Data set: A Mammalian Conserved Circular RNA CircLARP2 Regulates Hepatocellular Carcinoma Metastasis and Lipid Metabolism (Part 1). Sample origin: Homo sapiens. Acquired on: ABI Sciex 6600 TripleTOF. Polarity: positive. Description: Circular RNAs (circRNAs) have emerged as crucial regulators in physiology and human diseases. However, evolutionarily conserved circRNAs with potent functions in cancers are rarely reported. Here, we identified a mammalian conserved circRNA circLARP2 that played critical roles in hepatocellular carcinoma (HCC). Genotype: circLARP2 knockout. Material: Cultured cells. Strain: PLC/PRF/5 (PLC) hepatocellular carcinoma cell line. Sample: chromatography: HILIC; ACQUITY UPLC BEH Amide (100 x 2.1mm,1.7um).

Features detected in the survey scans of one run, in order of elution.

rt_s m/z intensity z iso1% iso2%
24 475.296 3.9e4 1 26 4
27 663.454 4.5e6 1 42 8
27 607.389 5.1e5 1 38 8
27 551.325 9.1e4 1 38 9
27 647.456 6.5e4 1 45 10
27 723.515 3.4e4 1 49 15
27 708.507 2.8e4 1 40 9
27 740.544 2.5e4 1 33 15
27 495.266 2.1e4 - - -
27 768.576 2.1e4 1 49 13
28 219.174 1.0e6 1 15 2
28 473.316 1.4e5 - - -
28 801.548 1.2e5 1 49 18
28 680.477 7.7e4 1 48 12
28 463.446 5.8e4 1 37 -
28 586.432 4.5e4 1 39 -
28 684.198 4.5e4 1 64 48
28 637.302 4.1e4 - - -
28 610.180 3.2e4 1 52 42
28 536.163 2.9e4 - - -
28 537.165 2.0e4 - - -
28 149.023 2.1e5 1 9 -
28 205.086 1.3e5 1 14 -
28 358.978 8.8e4 1 22 -
28 279.157 7.8e4 1 12 -
28 474.315 7.4e4 - - -
28 391.280 5.8e4 - - -
29 512.499 1.1e5 1 39 8
29 540.529 7.4e4 1 36 -
29 195.100 6.8e4 - - -
29 568.566 3.7e4 1 39 -
29 484.469 2.2e4 - - -
30 366.371 3.9e4 1 23 -
30 338.341 3.1e6 1 16 3
30 282.279 2.8e6 1 16 -
30 376.258 2.4e6 1 19 3
30 393.285 3.3e5 1 28 -
30 228.194 3.1e5 1 11 -
30 226.179 2.5e5 1 16 -
30 284.293 2.2e5 - - -
